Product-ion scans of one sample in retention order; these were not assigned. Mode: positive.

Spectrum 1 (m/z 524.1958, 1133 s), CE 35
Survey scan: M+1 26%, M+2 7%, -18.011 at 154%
big peaks (over 33%): 182.0128 | mid-size peaks (8 to 33%): 506.1763 / 165.0461 | small peaks (up to 8%): 505.4521 / 343.8908 / 362.0591

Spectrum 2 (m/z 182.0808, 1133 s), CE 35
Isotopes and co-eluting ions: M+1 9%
big peaks (over 33%): 164.9543 | mid-size peaks (8 to 33%): 135.9913

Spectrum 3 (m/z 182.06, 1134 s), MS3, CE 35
big peaks (over 33%): 164.9476 | mid-size peaks (8 to 33%): 136.0338

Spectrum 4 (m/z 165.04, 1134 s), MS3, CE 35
big peaks (over 33%): 147.0022 | mid-size peaks (8 to 33%): 122.9085 / 118.9145

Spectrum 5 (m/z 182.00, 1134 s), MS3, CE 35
big peaks (over 33%): 164.9875 | mid-size peaks (8 to 33%): 135.9707

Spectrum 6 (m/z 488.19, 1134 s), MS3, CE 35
big peaks (over 33%): 326.1005 | mid-size peaks (8 to 33%): 308.2266 / 470.2386 / 422.1588 | small peaks (up to 8%): 182.1065 / 452.1507

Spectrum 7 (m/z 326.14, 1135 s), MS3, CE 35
big peaks (over 33%): 308.1407 | mid-size peaks (8 to 33%): 280.1523 / 182.0894 / 298.1753 | small peaks (up to 8%): 194.0101 / 165.0626

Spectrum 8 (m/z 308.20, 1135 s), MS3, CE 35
big peaks (over 33%): 259.9794 / 244.1008 | mid-size peaks (8 to 33%): 136.4847 / 262.2204 / 197.9703 / 207.9413 / 183.8428 / 84.3287 / 280.1268 / 241.8345 | small peaks (up to 8%): 119.8205 / 173.0718 / 111.8863 / 97.1261 / 156.2221

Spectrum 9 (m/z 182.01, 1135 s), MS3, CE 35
big peaks (over 33%): 165.0010 | mid-size peaks (8 to 33%): 136.0989

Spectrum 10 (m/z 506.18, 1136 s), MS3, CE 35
big peaks (over 33%): 182.0131 / 165.1304 | mid-size peaks (8 to 33%): 343.5233 / 469.6869 | small peaks (up to 8%): 214.0113

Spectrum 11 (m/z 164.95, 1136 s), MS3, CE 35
big peaks (over 33%): 146.9206 | mid-size peaks (8 to 33%): 118.9288 / 122.9153

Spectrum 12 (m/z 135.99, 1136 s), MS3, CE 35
big peaks (over 33%): 118.9742 | small peaks (up to 8%): 90.8517

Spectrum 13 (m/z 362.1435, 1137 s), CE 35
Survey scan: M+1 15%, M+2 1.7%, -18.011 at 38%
big peaks (over 33%): 181.9994 | mid-size peaks (8 to 33%): 164.9972

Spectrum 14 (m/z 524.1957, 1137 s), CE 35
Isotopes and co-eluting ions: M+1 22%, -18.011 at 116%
big peaks (over 33%): 181.9814 | mid-size peaks (8 to 33%): 164.9344 / 506.0696

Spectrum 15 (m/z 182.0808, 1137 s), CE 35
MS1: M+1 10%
big peaks (over 33%): 164.9380 | mid-size peaks (8 to 33%): 136.0538

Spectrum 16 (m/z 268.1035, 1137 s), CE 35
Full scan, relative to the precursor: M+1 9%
big peaks (over 33%): 135.9390

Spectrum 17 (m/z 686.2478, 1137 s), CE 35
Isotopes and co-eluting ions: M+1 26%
big peaks (over 33%): 324.9774 / 523.9633 | mid-size peaks (8 to 33%): 288.8470 / 344.0334 / 668.1404 / 506.0063 / 486.8890 / 270.8420 / 342.8204

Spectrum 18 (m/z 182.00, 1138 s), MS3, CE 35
big peaks (over 33%): 164.9738 | mid-size peaks (8 to 33%): 136.0214

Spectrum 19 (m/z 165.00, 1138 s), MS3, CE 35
big peaks (over 33%): 146.9998 / 122.9889 | mid-size peaks (8 to 33%): 118.8865

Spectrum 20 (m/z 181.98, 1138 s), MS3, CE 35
big peaks (over 33%): 164.9834 | mid-size peaks (8 to 33%): 136.0229

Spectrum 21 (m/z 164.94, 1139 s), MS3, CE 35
big peaks (over 33%): 146.9464 | mid-size peaks (8 to 33%): 122.9239 / 118.9432

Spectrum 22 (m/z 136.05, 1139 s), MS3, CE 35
big peaks (over 33%): 118.9727 | small peaks (up to 8%): 91.0294

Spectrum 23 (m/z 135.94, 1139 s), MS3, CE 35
big peaks (over 33%): 135.9430 / 119.0872

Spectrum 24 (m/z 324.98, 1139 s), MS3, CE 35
big peaks (over 33%): 162.8946 / 270.7525 / 288.7182

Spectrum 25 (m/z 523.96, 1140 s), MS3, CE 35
big peaks (over 33%): 182.1341 / 165.1902

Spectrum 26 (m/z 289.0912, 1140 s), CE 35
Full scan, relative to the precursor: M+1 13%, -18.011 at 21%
big peaks (over 33%): 271.1245 / 252.9594 | mid-size peaks (8 to 33%): 127.0153 / 144.8844 / 241.0282 / 243.0812 / 211.0052 / 223.0595 | small peaks (up to 8%): 195.1450 / 206.9491 / 261.1541 / 162.8584 / 199.1241 / 181.0002 / 229.0424 / 234.9709 / 205.0201 / 280.0220

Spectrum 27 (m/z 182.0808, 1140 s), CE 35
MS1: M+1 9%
big peaks (over 33%): 164.9913 | mid-size peaks (8 to 33%): 136.0360

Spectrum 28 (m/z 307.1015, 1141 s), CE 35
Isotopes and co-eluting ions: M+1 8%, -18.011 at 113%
big peaks (over 33%): 289.1720 / 271.1056 | mid-size peaks (8 to 33%): 144.9167 / 260.9840 / 252.9939 / 162.8703 / 229.1116 / 241.0396 / 278.9875 | small peaks (up to 8%): 127.0202 / 198.9610 / 225.0999 / 242.9624 / 211.0104 / 216.8806

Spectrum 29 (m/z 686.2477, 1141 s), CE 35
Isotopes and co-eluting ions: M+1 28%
big peaks (over 33%): 324.9474 / 524.1441 | mid-size peaks (8 to 33%): 288.8553 / 668.1367 / 344.0735 / 523.5345 / 487.0563 | small peaks (up to 8%): 505.9460 / 342.8952 / 258.8507

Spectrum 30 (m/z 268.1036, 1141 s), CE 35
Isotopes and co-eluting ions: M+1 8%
big peaks (over 33%): 136.0106

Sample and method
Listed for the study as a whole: food metagenome, blank sample
MS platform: LTQ-FT (Thermo Fisher Scientific)
Sample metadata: food: Honey; organism: food metagenome
Dataset: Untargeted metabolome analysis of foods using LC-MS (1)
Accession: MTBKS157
